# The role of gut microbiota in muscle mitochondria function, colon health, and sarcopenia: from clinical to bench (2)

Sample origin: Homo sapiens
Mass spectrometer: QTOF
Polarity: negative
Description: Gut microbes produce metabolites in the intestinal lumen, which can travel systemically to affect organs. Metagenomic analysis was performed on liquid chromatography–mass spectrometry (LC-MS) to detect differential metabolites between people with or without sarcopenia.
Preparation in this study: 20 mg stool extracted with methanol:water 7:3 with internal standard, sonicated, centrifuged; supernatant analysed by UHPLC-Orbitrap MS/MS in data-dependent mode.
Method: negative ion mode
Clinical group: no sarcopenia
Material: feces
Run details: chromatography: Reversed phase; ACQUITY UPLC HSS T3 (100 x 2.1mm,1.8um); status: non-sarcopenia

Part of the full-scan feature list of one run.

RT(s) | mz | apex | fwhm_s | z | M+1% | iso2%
234 | 222.829 | 3.3e2 | 4 | - | - | -
235 | 396.130 | 1.4e3 | 3 | 1 | 25 | -
235 | 349.941 | 4.6e2 | 3 | - | - | -
235 | 367.094 | 3.4e2 | 2 | - | - | -
235 | 431.100 | 3.0e2 | 2 | - | - | -
235 | 247.058 | 8.8e2 | 6 | - | - | -
235 | 237.080 | 6.1e2 | 26 | - | - | -
235 | 334.135 | 5.3e2 | 2 | - | - | -
235 | 263.024 | 4.7e2 | 4 | - | - | -
235 | 199.098 | 4.3e2 | 14 | - | - | -
235 | 341.066 | 4.2e2 | 3 | - | - | -
235 | 313.017 | 4.2e2 | 5 | - | - | -
235 | 193.014 | 3.7e2 | 3 | - | - | -
235 | 299.092 | 3.0e2 | 3 | - | - | -
236 | 135.046 | 1.3e3 | 7 | - | - | -
236 | 343.082 | 1.2e3 | 3 | - | - | -
236 | 265.998 | 8.3e2 | 4 | - | - | -
236 | 290.928 | 7.8e2 | 3 | - | - | -
236 | 225.012 | 4.2e2 | 3 | - | - | -
236 | 285.004 | 1.2e3 | 4 | - | - | -
236 | 323.901 | 1.1e3 | 2 | - | - | -
236 | 92.027 | 1.1e3 | 3 | - | - | -
236 | 369.067 | 9.5e2 | 2 | - | - | -
236 | 93.035 | 7.2e2 | 6 | - | - | -
236 | 467.033 | 6.9e2 | 3 | - | - | -
236 | 345.096 | 5.4e2 | 3 | - | - | -
236 | 158.847 | 5.1e2 | 6 | - | - | -
236 | 301.975 | 4.8e2 | 3 | - | - | -
236 | 147.046 | 4.7e2 | 3 | - | - | -
236 | 716.152 | 4.5e2 | 2 | - | - | -
236 | 193.816 | 4.3e2 | 40 | - | - | -
236 | 213.113 | 3.5e2 | 23 | - | - | -
237 | 187.037 | 1.2e3 | 4 | - | - | -
237 | 474.024 | 1.1e3 | 3 | - | - | -
237 | 201.802 | 8.6e2 | 30 | - | - | -
237 | 386.045 | 7.6e2 | 3 | - | - | -
237 | 328.993 | 7.5e2 | 3 | - | - | -
237 | 405.041 | 5.6e2 | 3 | - | - | -
237 | 586.068 | 5.2e2 | 3 | - | - | -
237 | 91.056 | 3.8e2 | 3 | - | - | -
237 | 292.924 | 3.8e2 | 4 | - | - | -
237 | 459.978 | 3.3e2 | 3 | - | - | -
237 | 307.118 | 9.4e2 | 6 | - | - | -
238 | 745.232 | 1.4e3 | 2 | - | - | -
238 | 271.061 | 6.6e2 | 3 | - | - | -
238 | 280.003 | 3.5e2 | 3 | - | - | -
238 | 427.130 | 1.2e3 | 8 | 1 | 26 | -
238 | 675.240 | 9.5e2 | 3 | 1 | 41 | -
238 | 740.010 | 7.5e2 | 4 | - | - | -
238 | 335.117 | 4.4e2 | 2 | - | - | -
238 | 415.200 | 4.1e2 | 2 | - | - | -
239 | 742.008 | 8.0e2 | 3 | - | - | -
239 | 227.144 | 7.3e2 | 2 | - | - | -
239 | 245.154 | 5.0e2 | 3 | - | - | -
239 | 587.121 | 4.4e2 | 2 | - | - | -
239 | 349.940 | 2.9e2 | 2 | - | - | -
239 | 736.249 | 1.2e3 | 2 | - | - | -
239 | 545.155 | 6.6e2 | 4 | - | - | -
239 | 569.199 | 6.3e2 | 3 | - | - | -
239 | 607.146 | 6.2e2 | 4 | - | - | -
239 | 601.189 | 5.8e2 | 2 | - | - | -
239 | 630.100 | 4.6e2 | 2 | - | - | -
239 | 612.061 | 3.5e2 | 2 | - | - | -
239 | 547.154 | 2.6e2 | 2 | - | - | -
239 | 407.172 | 2.5e2 | 4 | - | - | -
240 | 441.122 | 4.1e2 | 3 | - | - | -
240 | 307.085 | 5.5e2 | 4 | - | - | -
240 | 241.049 | 5.5e2 | 4 | - | - | -
240 | 111.075 | 3.6e2 | 3 | - | - | -
240 | 386.156 | 3.1e2 | 4 | - | - | -
241 | 817.305 | 8.2e2 | 2 | - | - | -
241 | 316.913 | 8.0e2 | 3 | - | - | -
241 | 318.909 | 7.9e2 | 3 | - | - | -
241 | 203.129 | 5.8e2 | 2 | - | - | -
241 | 261.161 | 5.0e2 | 6 | - | - | -
241 | 305.149 | 3.6e2 | 3 | - | - | -
241 | 265.108 | 3.0e2 | 2 | - | - | -
241 | 455.964 | 1.0e3 | 3 | - | - | -
241 | 625.118 | 6.7e2 | 4 | - | - | -
241 | 486.181 | 5.7e2 | 2 | - | - | -
241 | 238.075 | 5.1e2 | 3 | - | - | -
241 | 347.149 | 4.7e2 | 2 | - | - | -
242 | 453.967 | 1.3e3 | 3 | - | - | -
242 | 427.070 | 1.2e3 | 3 | - | - | -
242 | 374.088 | 1.1e3 | 4 | - | - | -
242 | 193.050 | 5.7e2 | 3 | - | - | -
242 | 443.095 | 4.1e2 | 2 | - | - | -
242 | 189.957 | 3.2e2 | 10 | - | - | -
242 | 136.078 | 3.0e2 | 5 | - | - | -
242 | 259.816 | 9.6e2 | 6 | - | - | -
242 | 209.949 | 5.6e2 | 4 | - | - | -
242 | 237.113 | 5.2e2 | 3 | - | - | -
242 | 137.025 | 5.2e2 | 9 | - | - | -
242 | 493.938 | 4.1e2 | 3 | - | - | -
242 | 393.893 | 3.9e2 | 9 | - | - | -
242 | 123.045 | 3.8e2 | 2 | - | - | -
242 | 203.832 | 3.6e2 | 8 | - | - | -
242 | 141.017 | 3.6e2 | 9 | - | - | -
242 | 179.842 | 3.0e2 | 2 | - | - | -
242 | 197.903 | 2.6e2 | 3 | - | - | -
243 | 361.129 | 1.1e3 | 3 | - | - | -
243 | 192.958 | 4.9e2 | 3 | - | - | -
243 | 623.102 | 4.3e2 | 5 | - | - | -
243 | 271.155 | 3.1e2 | 5 | - | - | -
243 | 317.140 | 8.1e2 | 5 | - | - | -
243 | 380.134 | 5.9e2 | 3 | - | - | -
243 | 359.135 | 5.0e2 | 5 | - | - | -
243 | 353.114 | 3.7e2 | 2 | - | - | -
243 | 165.021 | 3.7e2 | 6 | - | - | -
243 | 253.075 | 3.3e2 | 2 | - | - | -
244 | 359.113 | 1.0e3 | 3 | - | - | -
244 | 422.107 | 5.2e2 | 4 | - | - | -
244 | 406.112 | 4.7e2 | 3 | - | - | -
244 | 174.056 | 1.4e3 | 4 | - | - | -
244 | 146.061 | 1.3e3 | 4 | - | - | -
244 | 423.118 | 1.3e3 | 3 | - | - | -
244 | 421.102 | 1.1e3 | 3 | - | - | -
244 | 407.124 | 1.0e3 | 4 | - | - | -
244 | 236.056 | 9.1e2 | 3 | - | - | -
244 | 265.046 | 8.5e2 | 4 | - | - | -
244 | 132.046 | 8.4e2 | 3 | - | - | -
244 | 286.070 | 5.6e2 | 3 | - | - | -
244 | 190.051 | 5.4e2 | 4 | - | - | -
244 | 363.098 | 5.2e2 | 2 | - | - | -
244 | 328.042 | 5.1e2 | 2 | - | - | -
244 | 232.060 | 4.4e2 | 3 | - | - | -
244 | 365.113 | 4.3e2 | 2 | - | - | -
244 | 366.904 | 3.9e2 | 2 | - | - | -
244 | 346.972 | 3.9e2 | 3 | - | - | -
244 | 234.041 | 3.7e2 | 2 | - | - | -
244 | 241.107 | 3.3e2 | 6 | - | - | -
245 | 409.140 | 1.3e3 | 3 | - | - | -
245 | 186.056 | 1.3e3 | 4 | - | - | -
245 | 349.118 | 1.2e3 | 4 | - | - | -
245 | 127.871 | 1.2e3 | 5 | - | - | -
245 | 142.066 | 1.0e3 | 3 | - | - | -
245 | 505.207 | 9.6e2 | 3 | - | - | -
245 | 191.046 | 6.9e2 | 4 | - | - | -
245 | 405.108 | 6.8e2 | 3 | - | - | -
245 | 437.097 | 6.4e2 | 4 | - | - | -
245 | 218.045 | 6.3e2 | 3 | - | - | -
245 | 364.908 | 5.2e2 | 2 | - | - | -
245 | 172.041 | 4.6e2 | 2 | - | - | -
245 | 283.098 | 4.5e2 | 3 | - | - | -
245 | 439.112 | 4.5e2 | 3 | - | - | -
245 | 431.121 | 4.4e2 | 2 | - | - | -
245 | 375.100 | 3.7e2 | 3 | - | - | -
245 | 425.132 | 3.5e2 | 2 | - | - | -
245 | 131.038 | 3.5e2 | 2 | - | - | -
245 | 332.925 | 3.3e2 | 2 | - | - | -
245 | 423.169 | 2.5e2 | 3 | - | - | -
245 | 289.043 | 8.4e2 | 4 | - | - | -
245 | 324.015 | 7.3e2 | 3 | - | - | -
245 | 262.025 | 6.3e2 | 4 | - | - | -
245 | 145.087 | 3.9e2 | 3 | - | - | -
245 | 160.040 | 3.7e2 | 3 | - | - | -
245 | 263.095 | 3.2e2 | 2 | - | - | -
245 | 158.847 | 2.9e2 | 2 | - | - | -
246 | 269.081 | 6.5e2 | 4 | - | - | -
246 | 335.160 | 5.2e2 | 5 | - | - | -
246 | 103.920 | 4.1e2 | 9 | - | - | -
246 | 117.020 | 3.4e2 | 9 | - | - | -
246 | 567.312 | 4.5e2 | 2 | - | - | -
246 | 224.827 | 4.3e2 | 7 | - | - | -
246 | 222.831 | 3.4e2 | 4 | - | - | -
246 | 193.816 | 3.0e2 | 7 | - | - | -
247 | 245.139 | 9.4e2 | 3 | - | - | -
247 | 357.061 | 5.7e2 | 4 | - | - | -
247 | 215.129 | 5.3e2 | 30 | - | - | -
247 | 222.952 | 4.9e2 | 9 | - | - | -
247 | 327.086 | 4.7e2 | 5 | - | - | -
247 | 223.840 | 5.9e2 | 3 | - | - | -
247 | 251.059 | 5.8e2 | 6 | - | - | -
247 | 263.093 | 5.4e2 | 2 | - | - | -
247 | 394.097 | 4.1e2 | 2 | - | - | -
247 | 199.098 | 3.4e2 | 3 | - | - | -
248 | 168.887 | 3.7e2 | 16 | - | - | -
248 | 814.254 | 9.6e2 | 2 | 1 | 48 | -
248 | 387.108 | 5.7e2 | 3 | - | - | -
249 | 694.157 | 9.6e2 | 4 | - | - | -
249 | 345.097 | 6.7e2 | 4 | - | - | -
249 | 735.048 | 6.1e2 | 4 | - | - | -
249 | 406.077 | 4.5e2 | 2 | - | - | -
249 | 668.143 | 3.1e2 | 3 | - | - | -
249 | 752.087 | 7.6e2 | 4 | 1 | 40 | -
249 | 299.091 | 6.5e2 | 4 | - | - | -
249 | 631.162 | 3.9e2 | 3 | - | - | -
249 | 710.143 | 3.8e2 | 3 | - | - | -
249 | 331.119 | 3.6e2 | 4 | - | - | -
250 | 774.017 | 1.1e3 | 4 | 1 | 33 | -
250 | 701.191 | 9.0e2 | 3 | 1 | 35 | -
250 | 286.048 | 7.0e2 | 3 | - | - | -
250 | 698.069 | 6.5e2 | 4 | 1 | 46 | -
250 | 727.116 | 5.6e2 | 4 | - | - | -
250 | 699.175 | 5.3e2 | 3 | - | - | -
250 | 727.206 | 4.6e2 | 3 | - | - | -
250 | 683.181 | 4.6e2 | 2 | - | - | -
250 | 736.043 | 1.3e3 | 5 | 1 | 37 | -
250 | 239.128 | 3.7e2 | 8 | - | - | -
250 | 289.165 | 3.5e2 | 2 | - | - | -
250 | 695.158 | 3.3e2 | 3 | - | - | -
251 | 667.139 | 8.0e2 | 4 | - | - | -
251 | 691.182 | 7.6e2 | 4 | - | - | -
251 | 343.082 | 1.0e3 | 6 | - | - | -
251 | 729.129 | 6.6e2 | 5 | - | - | -
251 | 730.132 | 5.5e2 | 4 | - | - | -
252 | 341.066 | 5.2e2 | 6 | - | - | -
252 | 514.891 | 2.8e2 | 4 | - | - | -
252 | 981.016 | 3.8e2 | 51 | - | - | -
252 | 315.087 | 3.5e2 | 3 | - | - | -
253 | 231.124 | 6.8e2 | 3 | - | - | -
253 | 243.898 | 4.2e2 | 12 | - | - | -
253 | 158.847 | 3.9e2 | 30 | - | - | -
253 | 463.306 | 5.7e2 | 2 | - | - | -
253 | 561.272 | 4.9e2 | 3 | - | - | -
253 | 193.816 | 4.5e2 | 30 | - | - | -
254 | 194.928 | 1.1e3 | 35 | - | - | -
254 | 311.186 | 6.3e2 | 3 | - | - | -
254 | 365.079 | 4.9e2 | 3 | - | - | -
254 | 179.841 | 4.4e2 | 31 | - | - | -
254 | 243.124 | 2.6e2 | 2 | - | - | -
254 | 530.332 | 1.2e3 | 3 | 1 | 42 | -
254 | 359.207 | 3.7e2 | 9 | - | - | -
254 | 170.885 | 3.5e2 | 13 | - | - | -
254 | 453.966 | 3.5e2 | 3 | - | - | -
254 | 397.096 | 3.3e2 | 3 | - | - | -
255 | 505.310 | 6.5e2 | 2 | - | - | -
255 | 241.108 | 5.3e2 | 3 | - | - | -
255 | 327.087 | 3.6e2 | 3 | - | - | -
255 | 222.831 | 4.6e2 | 54 | - | - | -
255 | 119.037 | 3.2e2 | 5 | - | - | -
256 | 122.894 | 5.0e2 | 48 | - | - | -
256 | 241.144 | 4.1e2 | 2 | - | - | -
256 | 213.113 | 4.0e2 | 15 | - | - | -
256 | 423.169 | 4.0e2 | 21 | - | - | -
256 | 271.191 | 1.2e3 | 3 | - | - | -
256 | 223.101 | 1.1e3 | 3 | - | - | -
256 | 259.049 | 7.6e2 | 3 | - | - | -
256 | 209.082 | 7.6e2 | 2 | - | - | -
256 | 307.166 | 7.2e2 | 4 | - | - | -
256 | 183.064 | 5.2e2 | 3 | - | - | -
256 | 422.175 | 4.7e2 | 2 | - | - | -
256 | 983.989 | 3.3e2 | 21 | - | - | -
256 | 119.052 | 3.1e2 | 11 | - | - | -
257 | 351.100 | 7.2e2 | 3 | - | - | -
257 | 439.988 | 6.2e2 | 3 | - | - | -
257 | 217.851 | 4.0e2 | 11 | - | - | -
257 | 189.957 | 3.9e2 | 7 | - | - | -
257 | 400.099 | 3.6e2 | 2 | - | - | -
257 | 514.891 | 3.1e2 | 5 | - | - | -
257 | 475.964 | 6.5e2 | 3 | - | - | -
257 | 477.963 | 5.5e2 | 2 | - | - | -
257 | 345.135 | 5.4e2 | 3 | - | - | -
257 | 353.112 | 4.1e2 | 2 | - | - | -
257 | 413.091 | 3.8e2 | 2 | - | - | -
257 | 166.865 | 3.0e2 | 6 | - | - | -
258 | 380.134 | 1.2e3 | 3 | - | - | -
258 | 623.102 | 4.7e2 | 4 | - | - | -
258 | 215.129 | 4.7e2 | 22 | - | - | -
258 | 243.030 | 3.7e2 | 7 | - | - | -
259 | 635.306 | 4.8e2 | 4 | - | - | -
259 | 103.921 | 4.4e2 | 31 | - | - | -
259 | 711.284 | 8.2e2 | 3 | - | - | -
259 | 186.114 | 8.0e2 | 3 | - | - | -
259 | 477.285 | 3.0e2 | 3 | - | - | -
260 | 164.066 | 7.8e2 | 3 | - | - | -
260 | 279.123 | 3.8e2 | 3 | - | - | -
260 | 542.295 | 3.8e2 | 2 | - | - | -
260 | 293.102 | 1.2e3 | 3 | - | - | -
260 | 479.300 | 6.9e2 | 2 | - | - | -
260 | 120.075 | 6.3e2 | 3 | - | - | -
260 | 167.035 | 5.7e2 | 3 | - | - | -
260 | 356.098 | 5.4e2 | 3 | - | - | -
260 | 515.277 | 4.3e2 | 2 | - | - | -
260 | 407.243 | 4.0e2 | 2 | - | - | -
261 | 224.826 | 4.5e2 | 34 | - | - | -
261 | 256.821 | 3.3e2 | 11 | - | - | -
262 | 521.310 | 6.0e2 | 3 | - | - | -
262 | 289.108 | 5.5e2 | 3 | - | - | -
262 | 127.871 | 4.0e2 | 13 | - | - | -
262 | 198.907 | 3.7e2 | 30 | - | - | -
262 | 233.139 | 3.3e2 | 13 | - | - | -
262 | 253.827 | 2.6e2 | 5 | - | - | -
262 | 160.106 | 2.6e2 | 3 | - | - | -
262 | 307.166 | 5.8e2 | 3 | - | - | -
262 | 265.074 | 4.0e2 | 3 | - | - | -
262 | 355.085 | 3.5e2 | 2 | - | - | -
262 | 201.025 | 3.2e2 | 2 | - | - | -
263 | 405.157 | 4.0e2 | 7 | - | - | -
263 | 693.274 | 3.5e2 | 2 | - | - | -
263 | 466.292 | 3.0e2 | 4 | - | - | -
263 | 243.124 | 6.2e2 | 8 | - | - | -
264 | 393.063 | 4.5e2 | 4 | - | - | -
264 | 406.207 | 4.1e2 | 6 | - | - | -
265 | 441.828 | 9.1e2 | 3 | - | - | -
265 | 439.830 | 8.7e2 | 4 | - | - | -
265 | 232.984 | 7.3e2 | 3 | - | - | -
265 | 323.975 | 5.3e2 | 3 | - | - | -
265 | 331.082 | 4.6e2 | 4 | - | - | -
265 | 90.035 | 3.4e2 | 2 | - | - | -
265 | 134.894 | 3.4e2 | 11 | - | - | -
265 | 427.870 | 3.2e2 | 3 | - | - | -
265 | 317.102 | 1.0e3 | 5 | - | - | -
265 | 429.883 | 7.4e2 | 3 | - | - | -
265 | 248.979 | 7.2e2 | 3 | - | - | -
265 | 431.883 | 6.7e2 | 4 | - | - | -
265 | 347.939 | 6.0e2 | 2 | - | - | -
265 | 311.962 | 5.8e2 | 3 | - | - | -
265 | 273.170 | 5.5e2 | 14 | - | - | -
265 | 394.150 | 5.4e2 | 4 | - | - | -
265 | 407.174 | 5.0e2 | 37 | - | - | -
265 | 497.267 | 4.9e2 | 12 | - | - | -
265 | 209.080 | 4.8e2 | 2 | - | - | -
265 | 349.936 | 4.5e2 | 2 | - | - | -
265 | 380.098 | 4.0e2 | 2 | - | - | -
265 | 313.958 | 3.9e2 | 2 | - | - | -
265 | 367.130 | 3.5e2 | 3 | - | - | -
265 | 649.288 | 3.5e2 | 2 | - | - | -
266 | 463.123 | 1.1e3 | 3 | - | - | -
266 | 526.119 | 8.9e2 | 3 | - | - | -
266 | 524.284 | 8.1e2 | 3 | - | - | -
266 | 271.097 | 7.0e2 | 4 | - | - | -
266 | 499.100 | 6.7e2 | 3 | - | - | -
266 | 358.150 | 6.6e2 | 3 | - | - | -
266 | 301.071 | 6.2e2 | 5 | - | - | -
266 | 395.907 | 3.1e2 | 2 | - | - | -
266 | 113.989 | 2.9e2 | 2 | - | - | -
266 | 331.154 | 9.8e2 | 4 | - | - | -
266 | 173.082 | 4.1e2 | 2 | - | - | -
266 | 420.019 | 3.8e2 | 2 | - | - | -
267 | 261.161 | 1.1e3 | 3 | - | - | -
267 | 271.060 | 8.6e2 | 4 | - | - | -
267 | 503.191 | 7.7e2 | 3 | 1 | 34 | -
267 | 305.150 | 6.4e2 | 3 | - | - | -
267 | 482.284 | 4.3e2 | 3 | - | - | -
267 | 337.176 | 1.4e3 | 3 | - | - | -
267 | 285.113 | 5.6e2 | 3 | - | - | -
267 | 344.215 | 4.1e2 | 5 | - | - | -
267 | 373.152 | 3.8e2 | 2 | - | - | -
267 | 387.167 | 3.0e2 | 2 | - | - | -
267 | 389.164 | 2.7e2 | 3 | - | - | -
268 | 315.087 | 6.8e2 | 6 | - | - | -
268 | 319.164 | 4.2e2 | 5 | - | - | -
268 | 259.118 | 3.3e2 | 2 | - | - | -
268 | 285.040 | 3.2e2 | 8 | - | - | -
268 | 495.258 | 1.3e3 | 3 | - | - | -
268 | 351.192 | 4.7e2 | 5 | - | - | -
268 | 487.235 | 4.6e2 | 2 | - | - | -
268 | 117.929 | 2.4e2 | 2 | - | - | -
269 | 587.178 | 4.8e2 | 2 | - | - | -
269 | 159.073 | 3.1e2 | 7 | - | - | -
269 | 525.188 | 1.2e3 | 3 | 1 | 34 | 34
269 | 220.115 | 8.1e2 | 3 | - | - | -
269 | 317.140 | 7.2e2 | 3 | - | - | -
269 | 390.082 | 6.6e2 | 3 | - | - | -
269 | 268.953 | 3.3e2 | 4 | - | - | -
269 | 1036.992 | 2.9e2 | 5 | - | - | -
269 | 229.108 | 2.9e2 | 2 | - | - | -
269 | 194.956 | 2.9e2 | 5 | - | - | -
270 | 380.134 | 1.0e3 | 3 | - | - | -
270 | 327.086 | 6.8e2 | 4 | - | - | -
270 | 353.116 | 4.8e2 | 2 | - | - | -
270 | 409.058 | 4.8e2 | 7 | - | - | -
270 | 231.124 | 4.6e2 | 4 | - | - | -
270 | 447.204 | 4.5e2 | 4 | - | - | -
270 | 365.078 | 4.0e2 | 3 | - | - | -
270 | 359.207 | 3.0e2 | 8 | - | - | -
270 | 77.040 | 7.6e2 | 3 | - | - | -
270 | 563.288 | 4.9e2 | 3 | - | - | -
271 | 493.243 | 8.1e2 | 2 | - | - | -
271 | 197.118 | 6.1e2 | 3 | - | - | -
271 | 144.045 | 5.5e2 | 3 | - | - | -
271 | 609.326 | 3.3e2 | 3 | - | - | -
271 | 312.145 | 9.8e2 | 6 | - | - | -
271 | 455.136 | 5.7e2 | 4 | - | - | -
271 | 195.770 | 4.5e2 | 5 | - | - | -
271 | 127.871 | 4.1e2 | 15 | - | - | -
271 | 201.889 | 3.3e2 | 4 | - | - | -
271 | 187.861 | 3.0e2 | 2 | - | - | -
272 | 411.274 | 8.9e2 | 3 | - | - | -
272 | 477.248 | 4.1e2 | 3 | - | - | -
272 | 213.113 | 3.6e2 | 6 | - | - | -
272 | 381.100 | 1.1e3 | 4 | - | - | -
272 | 524.283 | 7.9e2 | 3 | - | - | -
272 | 220.846 | 5.2e2 | 52 | - | - | -
272 | 521.310 | 4.2e2 | 2 | - | - | -
272 | 201.025 | 2.8e2 | 4 | - | - | -
272 | 241.107 | 4.1e2 | 6 | - | - | -
272 | 283.024 | 3.5e2 | 6 | - | - | -
272 | 363.942 | 2.5e2 | 4 | - | - | -
273 | 383.141 | 6.4e2 | 3 | - | - | -
273 | 283.967 | 5.5e2 | 16 | - | - | -
273 | 289.164 | 2.7e2 | 5 | - | - | -
273 | 410.159 | 1.0e3 | 3 | - | - | -
273 | 243.898 | 5.6e2 | 37 | - | - | -
273 | 510.288 | 5.3e2 | 2 | - | - | -
273 | 347.164 | 4.1e2 | 2 | - | - | -
274 | 170.885 | 4.1e2 | 8 | - | - | -
274 | 474.980 | 8.9e2 | 3 | - | - | -
274 | 439.003 | 8.1e2 | 3 | - | - | -
